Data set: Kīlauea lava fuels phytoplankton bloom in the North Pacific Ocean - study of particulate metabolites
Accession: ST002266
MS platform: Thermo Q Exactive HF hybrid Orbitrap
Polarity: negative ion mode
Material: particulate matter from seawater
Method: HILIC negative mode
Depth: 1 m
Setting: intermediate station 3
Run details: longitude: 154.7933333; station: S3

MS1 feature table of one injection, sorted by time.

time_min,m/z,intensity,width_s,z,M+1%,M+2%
18.54,253.903,7.5e4,6,-,-,-
18.55,348.870,2.3e5,61,-,-,-
18.57,60.948,1.9e5,25,-,-,-
18.57,60.974,1.2e5,19,-,-,-
18.57,61.010,8.6e4,11,-,-,-
18.57,358.830,7.1e4,6,-,-,-
18.59,195.919,6.0e4,6,-,-,-
18.60,114.935,3.3e5,19,-,-,-
18.60,95.979,1.1e5,88,-,-,-
18.63,214.081,2.8e5,42,-,-,-
18.63,232.896,1.5e5,9,-,-,-
18.63,303.877,7.7e4,8,-,-,-
18.63,176.932,7.7e4,7,-,-,-
18.65,107.933,8.6e4,18,-,-,-
18.65,103.039,6.0e4,5,-,-,-
18.66,165.019,8.8e4,7,-,-,-
18.66,224.927,8.1e4,7,-,-,-
18.66,192.934,7.6e4,27,-,-,-
18.70,98.966,1.4e5,12,-,-,-
18.70,61.009,1.2e5,30,-,-,-
18.70,280.906,1.0e5,40,-,-,-
18.70,132.867,7.1e4,13,-,-,-
18.70,288.902,5.8e4,8,-,-,-
18.71,176.956,8.8e4,29,-,-,-
18.74,256.237,1.1e5,30,-,-,-
18.74,296.883,9.0e4,24,-,-,-
18.74,330.859,8.7e4,20,-,-,-
18.74,150.959,7.5e4,28,-,-,-
18.74,212.872,5.6e4,13,-,-,-
18.76,157.123,2.8e5,179,-,-,-
18.76,149.962,9.5e4,49,-,-,-
18.76,60.979,9.4e4,9,-,-,-
18.78,60.957,2.0e5,48,-,-,-
18.78,91.029,1.7e5,9,-,-,-
18.78,282.870,8.0e4,14,-,-,-
18.78,120.056,7.9e4,10,-,-,-
18.80,83.024,3.1e5,5,-,-,-
18.80,107.035,2.9e5,5,-,-,-
18.80,109.040,2.9e5,7,-,-,-
18.80,105.045,8.9e4,10,-,-,-
18.81,152.035,7.2e4,33,-,-,-
18.83,114.935,3.6e5,14,-,-,-
18.83,283.880,1.2e5,41,-,-,-
18.83,240.871,6.6e4,6,-,-,-
18.86,214.080,2.2e5,31,-,-,-
18.86,60.947,2.0e5,10,-,-,-
18.86,61.036,1.9e5,22,-,-,-
18.86,211.282,6.0e4,12,-,-,-
18.87,61.115,3.9e5,22,-,-,-
18.87,60.967,2.0e5,10,-,-,-
18.87,227.784,1.1e5,10,-,-,-
18.87,172.957,8.1e4,42,-,-,-
18.89,98.966,1.9e5,51,-,-,-
18.89,184.007,1.2e5,12,-,-,-
18.91,118.941,3.2e5,12,-,-,-
18.91,94.963,1.2e5,98,-,-,-
18.91,78.958,1.1e5,11,-,-,-
18.91,260.874,9.3e4,10,-,-,-
18.91,300.854,8.5e4,14,-,-,-
18.92,61.027,2.0e5,32,-,-,-
18.92,158.925,1.7e5,11,-,-,-
18.92,214.833,1.1e5,41,-,-,-
18.92,334.830,7.4e4,6,-,-,-
18.94,114.935,3.0e5,6,-,-,-
18.94,61.002,2.2e5,6,-,-,-
18.94,276.839,1.5e5,11,-,-,-
18.94,294.850,1.1e5,14,-,-,-
18.96,316.831,9.9e4,11,-,-,-
18.96,143.915,8.1e4,17,-,-,-
18.96,358.831,6.3e4,9,-,-,-
18.97,107.035,2.8e5,8,-,-,-
18.97,171.138,9.1e4,51,-,-,-
18.97,82.029,7.2e4,11,-,-,-
18.97,108.936,5.5e4,5,-,-,-
18.99,96.969,3.3e5,101,-,-,-
18.99,125.899,2.5e5,10,-,-,-
19.00,60.979,9.6e4,12,-,-,-
19.00,107.933,8.0e4,12,-,-,-
19.02,61.027,1.7e5,15,-,-,-
19.02,261.892,1.3e5,8,-,-,-
19.02,154.947,6.1e4,6,-,-,-
19.04,61.115,3.9e5,9,-,-,-
19.04,60.870,3.6e5,9,-,-,-
19.04,89.023,7.9e4,15,-,-,-
19.04,195.919,7.0e4,9,-,-,-
19.04,207.953,5.6e4,9,-,-,-
19.05,237.905,7.4e4,11,-,-,-
19.08,348.858,6.2e4,7,-,-,-
19.10,228.070,1.0e5,21,-,-,-
19.10,292.858,9.7e4,22,-,-,-
19.10,332.844,9.1e4,9,-,-,-
19.10,283.630,8.3e4,57,-,-,-
19.10,109.941,6.4e4,6,-,-,-
19.12,227.779,9.2e4,7,-,-,-
19.12,299.858,9.0e4,18,-,-,-
19.12,180.957,8.8e4,9,-,-,-
19.13,92.024,1.5e5,6,-,-,-
19.13,68.013,1.4e5,7,-,-,-
19.13,322.863,7.2e4,9,-,-,-
19.15,60.967,2.0e5,24,-,-,-
19.15,303.877,1.1e5,19,-,-,-
19.15,87.008,8.2e4,29,-,-,-
19.16,125.899,3.5e5,146,-,-,-
19.16,208.950,8.9e4,5,-,-,-
19.16,284.877,8.2e4,16,-,-,-
19.18,61.005,9.0e4,8,-,-,-
19.20,61.003,2.1e5,12,-,-,-
19.21,132.983,1.6e5,39,-,-,-
19.21,61.009,1.1e5,24,-,-,-
19.23,129.055,1.1e5,31,-,-,-
19.23,171.138,8.0e4,17,-,-,-
19.25,114.935,3.6e5,9,-,-,-
19.25,229.887,1.4e5,5,-,-,-
19.25,107.933,7.4e4,11,-,-,-
19.26,60.974,1.4e5,27,-,-,-
19.30,117.018,1.4e5,16,-,-,-
19.33,233.155,6.1e4,7,-,-,-
19.33,223.931,5.6e4,9,-,-,-
19.34,61.027,1.9e5,21,-,-,-
19.34,227.782,1.3e5,20,-,-,-
19.34,253.903,1.2e5,15,-,-,-
19.34,228.070,1.0e5,40,-,-,-
19.34,100.985,6.5e4,13,-,-,-
19.36,98.024,9.8e4,25,-,-,-
19.36,294.878,9.0e4,18,-,-,-
19.36,184.007,7.1e4,16,-,-,-
19.38,214.082,3.1e5,8,-,-,-
19.38,61.036,1.7e5,14,-,-,-
19.38,174.940,1.3e5,19,-,-,-
19.38,329.849,9.1e4,8,-,-,-
19.39,60.967,1.9e5,24,-,-,-
19.39,87.008,7.7e4,11,-,-,-
19.39,103.039,6.1e4,8,-,-,-
19.41,149.962,9.0e4,10,-,-,-
19.41,288.902,8.3e4,5,-,-,-
19.41,121.051,7.1e4,9,-,-,-
19.42,322.862,8.9e4,10,-,-,-
19.42,211.282,6.0e4,7,-,-,-
19.44,214.080,2.2e5,34,-,-,-
19.46,140.965,1.5e5,6,-,-,-
19.46,299.858,1.2e5,65,-,-,-
19.46,136.051,9.2e4,10,-,-,-
19.46,266.872,8.7e4,6,-,-,-
19.46,133.984,7.3e4,8,-,-,-
19.46,109.941,7.0e4,21,-,-,-
19.46,212.872,4.8e4,6,-,-,-
19.47,109.040,3.1e5,9,-,-,-
19.47,272.925,1.6e5,40,-,-,-
19.47,282.870,8.0e4,7,-,-,-
19.49,60.967,2.5e5,17,-,-,-
19.51,228.905,1.1e5,46,-,-,-
19.51,60.974,9.6e4,35,-,-,-
19.51,358.830,6.7e4,9,-,-,-
19.51,108.936,5.2e4,14,-,-,-
19.52,91.029,2.3e5,9,-,-,-
19.52,145.051,1.7e5,8,-,-,-
19.52,82.029,1.6e5,11,-,-,-
19.52,92.024,1.5e5,5,-,-,-
19.52,102.988,1.4e5,7,-,-,-
19.52,165.019,8.3e4,81,-,-,-
19.52,122.035,8.0e4,7,-,-,-
19.52,86.024,6.2e4,9,-,-,-
19.54,107.035,3.5e5,8,-,-,-
19.54,118.040,8.1e4,10,-,-,-
19.54,163.062,7.9e4,11,-,-,-
19.55,224.927,1.2e5,18,-,-,-
19.55,238.891,5.8e4,11,-,-,-
19.57,353.851,1.0e5,26,-,-,-
19.57,250.925,8.4e4,10,-,-,-
19.59,149.962,1.2e5,21,-,-,-
19.59,284.268,7.2e4,11,-,-,-
19.60,61.027,1.9e5,26,-,-,-
19.63,290.866,1.6e5,14,-,-,-
19.63,192.934,8.9e4,29,-,-,-
19.63,266.872,6.9e4,12,-,-,-
19.65,75.993,1.5e5,166,-,-,-
19.67,61.115,3.9e5,12,-,-,-
19.67,61.002,2.1e5,4,-,-,-
19.67,282.870,1.4e5,20,-,-,-
19.67,302.866,9.6e4,12,-,-,-
19.67,283.630,7.1e4,16,-,-,-
19.68,118.965,1.9e5,24,-,-,-
19.68,60.978,1.1e5,16,-,-,-
19.68,195.919,9.7e4,40,-,-,-
19.71,114.935,3.3e5,9,-,-,-
19.71,324.855,2.0e5,11,-,-,-
19.71,60.974,1.3e5,28,-,-,-
19.71,227.783,1.1e5,6,-,-,-
19.71,95.979,1.1e5,15,-,-,-
19.73,192.910,7.7e4,5,-,-,-
19.75,143.107,2.3e5,176,-,-,-
19.75,249.884,1.7e5,26,-,-,-
19.75,253.903,1.3e5,16,-,-,-
19.75,212.872,7.2e4,13,-,-,-
19.76,130.040,9.7e4,9,-,-,-
19.76,118.040,8.0e4,9,-,-,-
19.78,60.870,3.9e5,12,-,-,-
19.78,132.056,2.5e5,11,-,-,-
19.78,318.859,2.4e5,16,-,-,-
19.78,91.029,2.2e5,13,-,-,-
19.78,145.051,1.8e5,6,-,-,-
19.78,82.029,1.7e5,6,-,-,-
19.78,121.051,1.6e5,9,-,-,-
19.78,148.051,1.5e5,9,-,-,-
19.78,120.056,1.4e5,9,-,-,-
19.78,92.024,1.4e5,5,-,-,-
19.78,131.035,1.3e5,8,-,-,-
19.78,105.045,1.3e5,9,-,-,-
19.78,332.844,1.2e5,6,-,-,-
19.78,95.024,1.1e5,7,-,-,-
19.78,85.028,8.0e4,9,-,-,-
19.78,133.051,5.6e4,7,-,-,-
19.78,284.878,5.4e4,8,-,-,-
19.79,60.967,2.1e5,8,-,-,-
19.79,180.957,7.7e4,12,-,-,-
19.79,315.883,6.7e4,5,-,-,-
19.79,237.905,6.1e4,15,-,-,-
19.81,158.008,2.1e5,105,-,-,-
19.81,258.883,1.4e5,51,-,-,-
19.81,171.138,1.1e5,51,-,-,-
19.81,163.062,1.1e5,9,-,-,-
19.81,171.067,1.1e5,7,-,-,-
19.81,123.055,8.8e4,8,-,-,-
19.81,233.155,5.7e4,8,-,-,-
19.83,118.941,8.5e4,9,-,-,-
19.84,156.996,6.8e4,8,-,-,-
19.86,109.941,9.9e4,22,-,-,-
19.86,199.170,6.5e4,10,-,-,-
19.87,330.859,1.2e5,132,-,-,-
19.91,229.888,1.1e5,20,-,-,-
19.91,89.023,7.0e4,19,-,-,-
19.91,283.630,6.9e4,7,-,-,-
19.94,172.976,6.3e4,10,-,-,-
19.94,284.381,6.3e4,6,-,-,-
19.94,133.017,5.5e4,12,-,-,-
19.95,61.002,3.1e5,11,-,-,-
19.95,256.237,9.5e4,75,-,-,-
19.99,227.782,1.4e5,42,-,-,-
19.99,61.009,1.3e5,52,-,-,-
19.99,218.914,6.1e4,17,-,-,-
20.00,60.979,8.7e4,6,-,-,-
20.02,184.007,8.1e4,36,-,-,-
20.03,114.935,3.7e5,25,-,-,-
20.03,241.895,1.9e5,93,-,-,-
20.05,214.080,2.2e5,45,-,-,-
20.05,150.959,1.1e5,63,-,-,-
20.05,64.000,7.8e4,9,-,-,-
20.06,195.919,7.5e4,19,-,-,-
20.08,132.056,3.0e5,6,-,-,-
20.08,91.029,2.8e5,5,-,-,-
20.08,148.051,2.6e5,3,-,-,-
20.08,120.056,1.2e5,8,-,-,-
20.08,119.024,6.6e4,5,-,-,-
20.08,152.035,6.0e4,11,-,-,-
20.10,60.975,1.3e5,11,-,-,-
20.10,118.040,1.1e5,8,-,-,-
20.10,95.979,1.1e5,27,-,-,-
20.10,228.905,1.1e5,19,-,-,-
20.10,269.880,7.1e4,9,-,-,-
20.10,169.123,5.8e4,15,-,-,-
20.13,184.937,2.1e5,30,-,-,-
20.13,115.039,1.5e5,14,-,-,-
20.13,118.941,9.5e4,25,-,-,-
20.13,211.282,6.8e4,13,-,-,-
20.14,250.925,8.5e4,23,-,-,-
20.16,206.952,2.1e5,129,-,-,-
20.18,207.953,9.6e4,6,-,-,-
20.19,60.957,2.3e5,14,-,-,-
20.19,109.941,9.0e4,19,-,-,-
20.19,284.381,6.3e4,11,-,-,-
20.22,154.947,5.8e4,10,-,-,-
20.24,222.930,3.9e5,173,-,-,-
20.24,61.115,3.7e5,7,-,-,-
20.24,60.981,2.1e5,8,-,-,-
20.24,174.941,1.3e5,12,-,-,-
20.26,118.965,2.2e5,100,-,-,-
20.26,274.882,9.5e4,9,-,-,-
20.26,224.927,6.9e4,16,-,-,-
20.27,291.869,3.1e5,58,-,-,-
20.27,213.074,2.6e5,11,-,-,-
20.27,253.903,1.2e5,26,-,-,-
20.27,252.893,9.6e4,19,-,-,-
20.29,302.865,1.2e5,7,-,-,-
20.29,60.974,8.6e4,17,-,-,-
20.30,214.081,2.5e5,26,-,-,-
20.30,61.027,1.8e5,45,-,-,-
20.30,157.051,8.2e4,9,-,-,-
20.32,60.967,2.3e5,25,-,-,-
20.32,238.908,2.3e5,124,-,-,-
20.32,361.839,1.2e5,18,-,-,-
20.34,61.009,1.1e5,40,-,-,-
20.34,165.019,9.0e4,21,-,-,-
20.35,344.852,1.4e5,20,-,-,-
20.37,244.904,1.3e5,29,-,-,-
20.37,210.908,8.8e4,22,-,-,-
20.37,99.925,8.5e4,9,-,-,-
20.38,314.882,2.7e5,79,-,-,-
20.38,353.851,9.5e4,38,-,-,-
20.40,188.954,2.0e5,117,-,-,-
20.40,101.060,1.9e5,23,-,-,-
20.40,320.864,9.3e4,19,-,-,-
20.40,248.902,8.6e4,9,-,-,-
20.40,152.035,7.3e4,12,-,-,-
20.40,223.931,6.2e4,6,-,-,-
20.42,61.114,3.7e5,4,-,-,-
20.42,199.170,9.1e4,11,-,-,-
20.42,89.023,6.0e4,15,-,-,-
20.43,284.268,6.7e4,12,-,-,-
20.45,107.933,7.3e4,45,-,-,-
20.45,266.872,6.2e4,7,-,-,-
20.46,122.035,1.2e5,7,-,-,-
20.48,114.935,3.2e5,10,-,-,-
20.50,61.027,1.9e5,9,-,-,-
20.50,101.023,1.6e5,46,-,-,-
20.50,288.902,9.4e4,60,-,-,-
20.50,256.237,8.8e4,23,-,-,-
20.50,61.008,7.9e4,10,-,-,-
20.50,129.055,6.3e4,31,-,-,-
20.51,133.051,9.0e4,13,-,-,-
20.53,294.877,1.9e5,28,-,-,-
20.55,61.114,3.3e5,5,-,-,-
20.55,61.004,2.0e5,27,-,-,-
20.55,227.779,1.3e5,34,-,-,-
20.55,344.852,1.2e5,15,-,-,-
20.55,136.939,6.1e4,8,-,-,-
20.56,111.019,1.2e5,19,-,-,-
20.56,107.043,9.2e4,14,-,-,-
20.56,103.039,8.1e4,7,-,-,-
20.56,87.008,6.6e4,9,-,-,-
20.56,85.028,6.6e4,11,-,-,-
20.58,172.957,8.5e4,9,-,-,-
20.59,286.889,9.4e4,13,-,-,-
20.61,299.858,1.0e5,11,-,-,-
20.61,320.865,8.9e4,14,-,-,-
20.63,227.782,1.4e5,17,-,-,-
20.63,176.956,1.3e5,74,-,-,-
20.63,184.007,8.4e4,6,-,-,-
20.63,149.962,7.5e4,20,-,-,-
20.64,228.905,9.5e4,19,-,-,-
20.64,157.051,9.1e4,13,-,-,-
20.64,138.913,6.8e4,19,-,-,-
20.66,91.029,3.9e5,11,-,-,-
20.66,68.013,3.8e5,11,-,-,-
20.66,65.013,3.7e5,7,-,-,-
20.66,114.935,3.0e5,5,-,-,-
20.66,92.024,2.9e5,4,-,-,-
20.66,132.056,2.8e5,22,-,-,-
20.66,148.051,2.2e5,10,-,-,-
20.66,163.062,2.0e5,4,-,-,-
20.66,136.051,1.8e5,8,-,-,-
20.66,98.024,1.8e5,13,-,-,-
20.66,82.029,1.7e5,11,-,-,-
20.66,105.045,1.2e5,5,-,-,-
20.66,124.051,9.3e4,8,-,-,-
20.66,186.078,8.7e4,7,-,-,-
20.67,141.001,1.7e5,60,-,-,-
20.69,229.888,1.4e5,41,-,-,-
20.69,361.839,1.2e5,13,-,-,-
20.69,226.885,7.6e4,6,-,-,-
20.69,311.865,6.3e4,10,-,-,-
20.71,354.874,6.9e4,8,-,-,-
20.72,114.935,2.9e5,5,-,-,-
20.72,150.937,6.9e4,7,-,-,-
20.74,274.881,8.1e4,14,-,-,-
20.75,60.869,3.0e5,8,-,-,-
20.75,283.880,1.8e5,33,2,47,-
20.75,237.905,1.0e5,9,-,-,-
20.75,192.934,9.4e4,42,-,-,-
20.75,107.024,9.4e4,7,-,-,-
20.75,391.817,8.9e4,6,-,-,-
20.77,266.872,8.9e4,8,-,-,-
20.79,60.957,2.2e5,42,-,-,-
20.79,211.917,1.2e5,10,-,-,-
20.79,81.045,1.1e5,7,-,-,-
20.79,348.859,6.8e4,11,-,-,-
20.80,114.935,3.5e5,6,-,-,-
20.80,109.941,7.2e4,26,-,-,-
20.83,131.035,2.1e5,26,-,-,-
20.83,130.040,1.9e5,11,-,-,-
20.83,171.067,9.7e4,11,-,-,-
20.83,245.893,8.2e4,16,-,-,-
20.83,87.008,6.8e4,37,-,-,-
20.83,226.886,6.4e4,9,-,-,-
20.83,256.237,5.9e4,4,-,-,-
20.85,129.055,1.1e5,22,-,-,-
20.85,288.902,7.8e4,26,-,-,-
20.87,60.967,1.7e5,34,-,-,-
20.87,341.843,1.1e5,39,-,-,-
20.87,283.630,5.2e4,11,-,-,-
20.88,199.170,7.8e4,11,-,-,-
20.88,224.927,7.3e4,9,-,-,-
20.90,227.779,1.4e5,21,-,-,-
20.93,105.045,9.7e4,7,-,-,-
20.93,123.055,9.0e4,11,-,-,-
20.93,96.008,5.4e4,10,-,-,-
20.95,228.070,1.1e5,64,-,-,-
20.96,95.979,1.4e5,27,-,-,-
20.96,174.941,1.1e5,8,-,-,-
20.96,258.883,9.8e4,33,-,-,-
20.96,172.976,9.8e4,23,-,-,-
